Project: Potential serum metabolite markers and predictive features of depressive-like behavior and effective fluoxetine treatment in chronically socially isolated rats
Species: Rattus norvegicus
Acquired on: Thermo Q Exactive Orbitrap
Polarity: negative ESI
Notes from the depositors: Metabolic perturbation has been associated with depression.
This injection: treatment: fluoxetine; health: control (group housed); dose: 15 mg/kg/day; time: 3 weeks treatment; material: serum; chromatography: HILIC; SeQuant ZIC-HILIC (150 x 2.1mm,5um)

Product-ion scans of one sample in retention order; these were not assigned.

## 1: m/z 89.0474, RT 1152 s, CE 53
71.0139	100
87.0092	51

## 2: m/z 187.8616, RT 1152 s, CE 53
58.0119	77
65.5787	74
73.4120	83
143.6507	88
165.1254	100

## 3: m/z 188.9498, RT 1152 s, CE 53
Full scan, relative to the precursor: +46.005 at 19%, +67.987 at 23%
56.6409	75
150.0168	100

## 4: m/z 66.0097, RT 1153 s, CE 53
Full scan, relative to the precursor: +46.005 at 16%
62.6650	12
66.0098	100

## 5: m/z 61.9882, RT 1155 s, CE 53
61.9883	100

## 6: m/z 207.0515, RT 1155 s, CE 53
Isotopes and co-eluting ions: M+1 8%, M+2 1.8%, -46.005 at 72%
53.7340	69
55.8094	100
57.1132	65
57.5020	65
60.4119	78
66.6986	80
78.4047	74
155.7936	97

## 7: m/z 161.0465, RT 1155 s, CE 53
57.6465	91
60.8436	91
71.4035	85
105.7232	100
109.9767	92
132.7464	93

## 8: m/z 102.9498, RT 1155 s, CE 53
57.0343	39
59.0137	100
73.0297	55

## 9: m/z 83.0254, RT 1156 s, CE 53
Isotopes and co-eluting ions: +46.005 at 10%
51.7306	44
71.7001	63
83.0254	100

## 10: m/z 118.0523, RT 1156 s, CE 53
55.2109	63
56.5408	64
58.7587	69
74.0251	100
90.8773	67

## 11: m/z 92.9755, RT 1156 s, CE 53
51.8323	89
54.9959	89
62.7799	84
71.0318	88
71.3721	88
74.7631	92
75.1338	100

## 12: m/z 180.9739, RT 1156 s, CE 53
57.3839	66
59.4064	79
81.5207	100
82.0282	73
109.3235	93

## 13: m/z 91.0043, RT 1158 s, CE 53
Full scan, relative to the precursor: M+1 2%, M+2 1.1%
55.4511	70
75.2610	100
77.2163	75
81.1516	80

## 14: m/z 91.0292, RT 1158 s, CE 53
51.3225	23
56.1459	27
70.1016	24
91.0296	100

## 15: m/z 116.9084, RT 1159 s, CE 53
60.0603	35
73.0296	73
99.9268	100

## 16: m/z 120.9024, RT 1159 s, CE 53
75.7288	96
88.4199	97
118.3504	100

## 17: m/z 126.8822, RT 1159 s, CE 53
82.9465	100
83.0723	26
83.9618	29
90.0003	32
91.9749	34
112.9040	32
117.0949	30

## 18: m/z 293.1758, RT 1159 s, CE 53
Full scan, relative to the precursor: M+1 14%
57.9286	80
180.9440	100
262.8894	97
270.2941	92

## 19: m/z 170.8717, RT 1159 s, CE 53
51.0019	63
76.3141	79
77.2780	79
89.6402	86
120.3599	89
141.1191	100

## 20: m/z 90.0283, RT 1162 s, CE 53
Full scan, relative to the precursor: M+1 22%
51.8579	4
65.9585	4
75.4168	4
90.0284	100

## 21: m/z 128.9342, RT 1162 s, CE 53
72.3873	30
74.2296	28
84.9436	100
94.1507	33

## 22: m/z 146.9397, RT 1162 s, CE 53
61.9882	100
65.0889	5
73.9398	4
87.9258	6
89.0252	6
102.9500	8

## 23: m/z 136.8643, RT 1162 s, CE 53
85.7184	18
93.0354	100
106.6638	18
110.6758	18
134.1157	17
136.8647	86

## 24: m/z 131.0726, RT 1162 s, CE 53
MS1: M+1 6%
66.4310	40
70.7213	40
80.7262	44
82.1672	43
85.0664	75
96.8480	44
114.2242	53
131.0729	100

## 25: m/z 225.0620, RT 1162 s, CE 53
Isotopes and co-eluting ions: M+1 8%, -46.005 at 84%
52.0308	71
57.7180	74
59.6706	97
66.8083	90
72.8549	79
84.3712	100
87.1084	84
172.5466	98

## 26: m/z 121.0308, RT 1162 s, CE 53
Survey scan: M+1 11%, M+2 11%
58.5768	15
65.9420	15
68.5287	17
73.3992	21
74.4547	16
82.3192	17
84.7956	15
121.0310	100

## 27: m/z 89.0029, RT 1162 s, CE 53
71.0140	100
87.0095	65

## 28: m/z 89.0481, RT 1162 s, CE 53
71.0140	100
72.9931	19
87.0093	92

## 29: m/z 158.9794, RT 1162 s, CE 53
53.2659	58
74.2904	77
91.9757	83
94.8285	68
99.7647	75
130.9849	100

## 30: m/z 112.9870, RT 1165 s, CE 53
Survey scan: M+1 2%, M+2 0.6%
51.9125	7
53.0196	9
68.9956	100
71.0575	8

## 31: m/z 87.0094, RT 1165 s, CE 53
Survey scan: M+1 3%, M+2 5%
56.4167	21
64.8055	21
65.7452	27
87.0094	100

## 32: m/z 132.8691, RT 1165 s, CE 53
50.9230	8
65.0479	10
108.8679	11
116.8879	9
132.8691	100

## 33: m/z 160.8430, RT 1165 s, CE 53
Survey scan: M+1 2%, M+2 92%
65.8363	17
85.7326	18
87.3446	16
118.7764	16
160.8430	100

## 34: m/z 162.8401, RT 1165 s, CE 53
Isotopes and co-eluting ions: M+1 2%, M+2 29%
81.6391	20
84.0713	22
100.2413	23
103.7142	23
155.6461	30
162.8400	100

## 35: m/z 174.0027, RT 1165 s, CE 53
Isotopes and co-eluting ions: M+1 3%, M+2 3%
57.3752	4
61.9883	100
91.9748	6
115.6111	5
129.0411	5

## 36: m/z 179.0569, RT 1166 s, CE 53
50.6343	29
56.7346	31
57.9754	100
64.6692	39
75.3384	32
85.1597	46
101.6658	40
104.9443	41
119.7701	40
123.4178	37
166.0773	40

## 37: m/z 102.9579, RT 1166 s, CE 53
57.0343	48
59.0137	100
73.0295	44

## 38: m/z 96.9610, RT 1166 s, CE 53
54.8166	10
71.1845	10
78.9593	64
79.9578	19
85.3961	12
96.9609	100

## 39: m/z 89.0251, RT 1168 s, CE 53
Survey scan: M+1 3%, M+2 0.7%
71.0139	3
87.0093	2
89.0251	100

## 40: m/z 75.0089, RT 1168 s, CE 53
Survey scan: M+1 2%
58.2563	10
59.2943	7
75.0090	100

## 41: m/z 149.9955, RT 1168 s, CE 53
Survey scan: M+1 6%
52.7832	62
74.9529	76
75.1453	64
80.5564	76
100.4093	69
110.9880	78
115.7354	100

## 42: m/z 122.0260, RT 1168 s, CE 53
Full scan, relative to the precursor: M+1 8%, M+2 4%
58.9892	61
61.9883	73
94.0305	75
97.0981	64
122.0260	100

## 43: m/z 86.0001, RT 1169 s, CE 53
57.1922	43
63.8708	47
67.1116	43
77.3871	55
80.2025	48
81.2939	50
86.0004	100

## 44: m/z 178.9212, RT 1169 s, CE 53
51.3426	58
57.9756	94
124.2109	80
139.1685	100
140.4050	94

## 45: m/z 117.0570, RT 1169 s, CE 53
73.0297	48
89.0465	33
99.9268	100

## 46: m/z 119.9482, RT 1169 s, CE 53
61.3107	22
61.9883	100
64.2200	17
67.5988	19
71.6591	18
73.8048	18
97.4174	17
104.1553	18

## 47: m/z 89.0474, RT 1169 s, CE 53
71.0139	100
87.0093	80

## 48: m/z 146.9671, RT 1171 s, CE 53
50.8826	4
60.6767	5
61.8124	5
61.9883	100
73.5045	5
73.5907	4
74.0612	5
101.4310	5
116.3253	5
132.1803	5

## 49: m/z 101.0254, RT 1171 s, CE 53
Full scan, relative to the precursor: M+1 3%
71.4825	100
88.8811	95

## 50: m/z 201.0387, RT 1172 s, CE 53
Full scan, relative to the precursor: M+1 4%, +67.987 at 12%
50.2892	19
52.3857	18
56.9527	24
58.1940	24
59.8116	18
68.2121	22
89.0251	100
113.3870	20
117.8065	25
176.5019	22

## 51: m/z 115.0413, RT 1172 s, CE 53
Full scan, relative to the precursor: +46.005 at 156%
50.1792	76
50.7495	69
53.1947	86
54.2052	72
58.7656	75
60.2824	100
61.4421	80
91.9735	97
107.4568	81
